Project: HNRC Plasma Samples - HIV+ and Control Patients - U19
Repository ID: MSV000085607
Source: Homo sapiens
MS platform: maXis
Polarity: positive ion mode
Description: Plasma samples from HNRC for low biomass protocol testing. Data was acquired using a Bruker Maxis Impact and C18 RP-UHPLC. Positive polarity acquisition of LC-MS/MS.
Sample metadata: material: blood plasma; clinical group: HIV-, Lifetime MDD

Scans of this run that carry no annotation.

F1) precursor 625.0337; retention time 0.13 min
393.9708:3 477.9905:5 540.0067:13 558.0182:4 622.0287:100 623.0313:20

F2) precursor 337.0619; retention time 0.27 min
103.9840:6 104.1057:3 117.9871:3 132.0026:68 134.0199:5 138.0526:17 145.9828:3 146.0185:41 159.0198:3 160.0350:8 162.0512:3 164.0301:5 169.0391:5 175.0453:21 178.0076:19 182.0406:4 189.0625:7 190.0066:4 203.0380:5 203.0764:27 204.0235:65 205.0276:8 217.0554:10 221.0192:7 221.0501:8 221.0856:8 233.0496:17 235.0662:4 247.0622:7 261.0494:11 279.0572:57 280.0609:6 289.0569:3 293.0707:4 317.0541:6 337.0610:100

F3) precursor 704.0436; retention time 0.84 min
84.0814:7 602.0348:5 644.0100:100 645.0190:13

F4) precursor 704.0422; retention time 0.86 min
582.0104:6 602.0295:11 622.0259:5 644.0116:100 645.0140:12

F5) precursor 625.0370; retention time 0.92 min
477.9903:5 540.0064:12 558.0161:4 622.0289:100 623.0314:19

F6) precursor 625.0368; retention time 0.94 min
477.9894:5 540.0057:11 558.0164:4 622.0287:100 623.0320:19

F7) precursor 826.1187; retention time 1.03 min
188.0703:36 189.0731:4 205.0968:13 622.0291:100 623.0338:14 624.0370:4

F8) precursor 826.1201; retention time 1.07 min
188.0704:37 189.0738:4 205.0971:14 622.0281:100 623.0312:14

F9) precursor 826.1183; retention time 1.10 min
188.0709:46 189.0742:5 205.0969:13 622.0282:100 623.0328:15

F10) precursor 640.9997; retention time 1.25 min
477.9873:27 582.0301:26 602.0197:100

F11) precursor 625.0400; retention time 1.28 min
477.9900:4 540.0065:13 558.0178:4 622.0287:100 623.0314:19

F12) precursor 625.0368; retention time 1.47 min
475.9926:3 477.9894:5 540.0063:12 558.0173:4 622.0286:100 623.0317:19

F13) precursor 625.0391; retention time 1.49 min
477.9884:5 540.0066:12 558.0170:4 622.0291:100 623.0318:20

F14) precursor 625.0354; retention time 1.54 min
477.9902:5 540.0062:12 558.0172:4 622.0288:100 623.0317:19

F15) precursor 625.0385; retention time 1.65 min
477.9899:4 540.0065:14 558.0170:4 622.0287:100 623.0324:19

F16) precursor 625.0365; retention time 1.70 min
477.9911:5 540.0062:12 558.0179:4 622.0290:100 623.0316:19

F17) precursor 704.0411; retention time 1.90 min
602.0181:13 622.0378:7 643.9504:7 644.0092:100 645.0129:19

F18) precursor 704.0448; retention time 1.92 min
84.0826:5 582.0167:4 602.0128:11 622.0292:4 644.0104:100 645.0140:9

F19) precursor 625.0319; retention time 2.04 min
477.9896:5 540.0063:11 558.0170:4 622.0283:100 623.0317:19

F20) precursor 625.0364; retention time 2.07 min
477.9895:5 540.0062:12 558.0162:4 622.0286:100 623.0317:19

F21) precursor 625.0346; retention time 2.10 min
477.9901:5 540.0065:12 558.0168:4 622.0290:100 623.0314:19

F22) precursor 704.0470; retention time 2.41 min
602.0195:8 622.0184:4 644.0109:100 645.0114:16 646.0081:11

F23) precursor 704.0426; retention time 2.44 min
84.0828:7 602.0231:27 622.0286:7 644.0107:100 645.0181:17 685.9963:5

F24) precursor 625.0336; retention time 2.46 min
477.9902:5 540.0062:13 558.0167:4 622.0287:100 623.0322:18

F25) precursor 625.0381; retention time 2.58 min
477.9897:5 540.0063:12 558.0168:4 622.0289:100 623.0318:20

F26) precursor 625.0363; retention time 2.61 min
477.9892:4 540.0059:12 558.0159:4 622.0287:100 623.0309:19

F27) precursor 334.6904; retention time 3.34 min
86.0980:9 110.0708:100 166.0603:13 197.1026:15 225.1005:16 234.1295:6 248.1172:6 251.1497:16 260.1091:7 278.1272:11 290.1543:7 296.1347:38

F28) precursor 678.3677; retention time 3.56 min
129.1015:6 145.0603:3 158.0878:5 173.1282:100 174.1306:8 175.1213:10 201.1239:22 202.1289:7 240.1358:16 242.1520:4 258.1451:13 259.1455:4 300.1614:3 304.1620:5 327.1662:8 330.1834:3 339.2078:8 341.1803:5 345.1717:3 386.2138:5 397.1793:5 398.2021:4 415.1935:4 422.2396:5 432.2291:3 440.2546:4 485.2618:4 511.2838:7 514.2675:4 569.3057:4 622.0311:8 625.3287:5 642.3566:34 643.3544:8 644.3656:3 669.3659:3

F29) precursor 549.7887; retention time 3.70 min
70.0661:4 86.0983:10 110.0710:100 111.0749:9 138.0655:4 156.1136:5 158.0933:6 159.0908:30 165.0753:12 169.0754:7 170.0610:5 175.1183:25 195.0876:7 201.1231:5 216.1010:6 251.1325:9 271.1736:10 288.1285:5 288.2021:5 296.1519:47 297.1513:5 299.1025:4 306.1187:10 316.1296:11 324.1455:24 325.1455:7 339.1266:7 341.1823:4 357.1389:8 375.1519:5 384.2599:4 403.1636:4 435.1731:4 453.2059:4 470.2190:4 549.7845:21

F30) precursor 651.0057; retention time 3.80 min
115.0455:7 136.0758:46 145.0631:17 165.0546:36 172.0738:8 182.0807:78 183.0843:7 183.1479:6 193.0956:26 239.1023:54 241.1330:11 259.1019:17 296.1237:7 363.8685:7 398.1758:7 405.2477:6 415.1960:12 434.9018:8 440.1714:11 467.2550:11 470.2469:14 470.7578:7 486.2406:11 532.2939:7 540.3038:33 540.8049:11 554.2983:100 554.7981:73 555.2997:34 555.8015:13 567.2864:6 602.8177:7 603.3417:9

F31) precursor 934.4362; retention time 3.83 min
189.0862:9 217.0812:21 270.1076:12 274.1027:12 288.1190:33 316.1144:33 367.1251:9 369.1759:11 385.1380:12 387.1513:15 399.1524:9 403.1423:11 417.1617:28 445.1562:12 474.1767:18 498.2115:12 514.1822:31 532.1871:39 533.2051:10 575.2280:12 585.2156:34 603.2258:51 604.2340:19 672.2482:67 690.2560:49 691.2620:10 714.2902:16 715.2999:10 757.3310:14 767.3209:13 785.3279:56 786.3397:26 803.3420:48 804.3400:20 916.4167:17 934.4382:100

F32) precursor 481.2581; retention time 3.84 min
86.0951:8 116.0684:6 120.0779:4 130.0644:20 131.0784:8 132.0812:27 142.0649:5 144.0807:4 156.1149:7 158.0914:8 159.0910:100 160.0935:11 170.0593:66 170.0943:9 171.0629:14 173.1305:4 175.1189:14 187.0862:7 189.0885:5 199.1805:5 201.1231:11 216.1011:26 217.1064:7 225.1044:6 227.1759:4 228.0979:11 229.0972:6 243.1124:6 246.1075:10 270.1093:5 271.1087:8 271.1766:17 288.1310:4 299.1080:9 339.1301:4 402.2942:4

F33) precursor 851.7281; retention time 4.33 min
86.0961:15 104.0522:18 175.1180:10 185.0917:6 187.1453:41 188.1471:7 212.1031:17 213.0865:10 215.1383:50 216.1432:8 243.1318:6 270.1084:9 343.1417:11 344.1806:100 345.1851:16 356.1584:6 385.1355:9 429.2664:8 437.2510:5 453.1767:7 457.2667:28 471.1855:50 472.1846:8 524.2797:7 576.7670:5 585.2646:66 585.7679:39 586.2687:19 635.2916:7 635.7886:5 682.2795:28 683.2870:10 785.3936:12 786.3926:7 813.3163:23 814.3295:9

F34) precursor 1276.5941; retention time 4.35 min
86.0976:4 175.1191:6 187.1434:17 197.1283:6 215.1395:35 269.1232:11 344.1825:100 345.1852:22 356.1604:5 429.2778:11 457.2660:23 458.2700:9 471.1856:37 472.1849:11 785.3962:8 813.3270:4 926.4194:8 927.3997:9 927.4420:11 928.4476:6 957.4384:10 1039.4779:4 1039.9557:6 1040.4650:4 1047.9731:26 1048.4636:41 1048.9650:25 1049.4592:12 1049.9783:5 1105.0089:7 1105.4990:11 1169.5220:61 1170.5240:34 1171.5342:13 1268.5956:5 1276.5951:34

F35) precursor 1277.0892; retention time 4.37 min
175.1245:7 187.1434:25 188.1474:5 215.1391:36 269.1223:9 344.1829:100 345.1888:13 429.2638:10 437.2555:5 439.2593:6 454.1664:6 457.2663:11 471.1806:25 472.1720:8 473.1794:8 554.3113:7 644.0043:7 786.4047:7 812.4232:5 813.3317:5 926.3928:6 927.4082:9 928.4197:9 957.4542:6 958.4609:6 1039.9563:6 1047.9722:16 1048.4537:28 1048.9525:22 1049.4781:9 1049.9568:8 1106.0045:9 1169.5208:47 1170.5210:26 1171.5190:19 1277.0887:27

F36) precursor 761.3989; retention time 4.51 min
86.0967:17 131.0803:8 159.0784:12 171.1148:9 175.1191:15 187.1429:16 201.1242:100 202.1305:13 215.1399:11 226.1519:9 229.1189:56 230.1225:11 254.1513:19 269.1876:7 272.1665:10 286.1406:40 287.1457:10 341.1797:13 342.1644:8 359.1928:9 362.1848:7 369.1751:31 370.1809:12 379.2112:58 380.1983:12 387.1863:43 388.1936:8 454.2639:8 482.2603:16 494.2353:8 500.2728:13 511.2829:11 569.3003:7 587.2930:8 708.3739:11 752.3947:7

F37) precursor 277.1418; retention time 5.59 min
171.0320:9 173.0525:15 201.0467:100 202.0498:13 205.0960:5 219.0572:77

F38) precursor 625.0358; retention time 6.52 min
477.9897:5 540.0066:12 558.0170:4 622.0285:100 623.0320:19

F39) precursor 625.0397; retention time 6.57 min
477.9905:5 540.0069:12 558.0175:4 622.0294:100 623.0320:19

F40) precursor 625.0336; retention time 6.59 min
393.9713:3 477.9894:5 540.0071:12 558.0168:4 622.0289:100 623.0317:20
